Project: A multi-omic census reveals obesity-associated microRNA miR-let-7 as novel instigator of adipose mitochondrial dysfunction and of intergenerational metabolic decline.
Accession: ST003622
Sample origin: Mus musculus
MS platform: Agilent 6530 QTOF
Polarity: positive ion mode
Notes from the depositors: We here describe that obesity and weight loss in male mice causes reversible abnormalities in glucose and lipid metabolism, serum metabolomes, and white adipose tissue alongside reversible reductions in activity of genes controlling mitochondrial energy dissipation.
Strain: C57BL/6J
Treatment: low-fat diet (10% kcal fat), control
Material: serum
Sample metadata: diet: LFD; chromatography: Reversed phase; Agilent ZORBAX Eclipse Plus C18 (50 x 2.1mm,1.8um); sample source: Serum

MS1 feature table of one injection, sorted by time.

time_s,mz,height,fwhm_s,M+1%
348,158.962,9.7e2,29,-
348,213.149,7.0e2,2,-
349,263.127,7.4e2,2,-
349,223.172,7.3e2,3,-
349,276.160,1.7e3,4,-
349,322.143,7.1e2,2,-
350,272.259,2.6e3,2,-
350,214.252,2.0e3,2,-
350,327.098,9.3e2,2,-
350,106.086,8.0e2,21,-
350,527.218,7.1e2,4,-
351,420.257,1.1e3,1,-
351,366.169,9.6e2,2,-
351,391.283,7.2e2,2,-
351,299.110,1.1e3,2,-
351,242.282,1.1e3,1,-
351,344.294,2.4e3,2,-
351,419.319,1.7e3,3,-
351,240.231,1.2e3,2,-
351,420.313,6.9e2,1,-
352,182.984,1.9e3,35,-
353,471.179,9.9e2,3,-
353,515.145,8.6e2,2,-
353,288.183,7.7e2,3,-
353,381.192,9.1e2,3,-
354,101.076,1.4e3,17,-
354,352.226,3.5e3,2,35
354,684.168,9.9e2,3,46
355,451.198,1.0e3,4,-
355,420.316,9.4e2,4,-
356,515.206,1.5e3,5,28
356,560.172,1.1e3,4,-
356,276.158,9.3e2,2,-
356,274.268,7.0e2,4,-
356,274.144,3.2e3,3,-
356,121.169,1.1e3,4,-
357,537.188,1.2e3,4,-
357,559.171,4.1e3,4,-
357,213.147,1.4e3,2,-
358,317.194,1.5e3,2,-
358,293.142,8.9e2,5,-
358,492.278,1.4e3,2,-
358,299.185,1.0e3,2,-
358,302.140,1.9e3,3,-
358,271.158,9.1e2,4,-
359,448.254,3.0e3,2,-
359,223.099,1.2e3,2,-
359,223.987,1.0e3,6,-
359,149.025,8.4e2,2,-
359,404.228,4.2e3,2,-
359,581.213,1.5e3,3,-
359,121.139,2.0e3,23,-
359,619.170,1.6e3,3,-
359,409.184,1.1e3,2,-
360,365.160,2.7e3,2,-
360,583.253,2.4e3,2,27
360,337.161,8.2e2,5,-
360,133.100,7.2e2,3,-
360,368.203,1.0e3,4,-
360,321.131,3.7e3,3,-
360,263.128,3.5e3,1,-
360,441.294,2.1e3,9,-
360,318.299,7.8e2,5,-
361,250.179,3.1e3,5,-
361,271.153,1.1e3,4,-
361,229.199,8.3e2,4,-
361,277.105,3.0e3,2,-
361,228.196,2.8e3,4,-
361,318.303,1.4e3,2,-
361,266.154,8.6e2,3,-
362,625.238,1.7e3,3,-
362,233.116,1.3e3,2,-
362,620.284,1.1e3,5,-
362,251.130,9.8e2,2,-
362,663.193,1.3e3,3,-
362,130.159,9.8e2,9,-
362,274.145,1.9e3,3,-
363,332.207,9.0e2,5,-
363,245.121,7.7e2,3,-
363,263.128,2.5e3,2,-
363,342.376,1.5e3,2,-
363,378.240,3.7e3,3,-
363,664.307,8.7e2,4,-
363,669.262,8.6e2,3,-
364,691.246,3.3e3,3,37
364,279.094,1.9e3,2,-
364,707.221,9.5e2,2,-
364,130.157,9.2e2,7,-
364,524.370,8.7e2,16,-
364,222.171,4.2e3,3,16
364,301.076,1.6e3,1,-
364,145.984,8.2e2,11,-
365,222.168,3.8e3,4,18
365,243.101,9.5e2,3,-
365,332.204,9.3e2,5,-
365,184.985,6.9e2,4,-
365,155.106,2.6e3,2,-
365,342.371,2.5e3,2,-
365,735.274,1.1e3,3,38
365,109.100,9.9e2,2,-
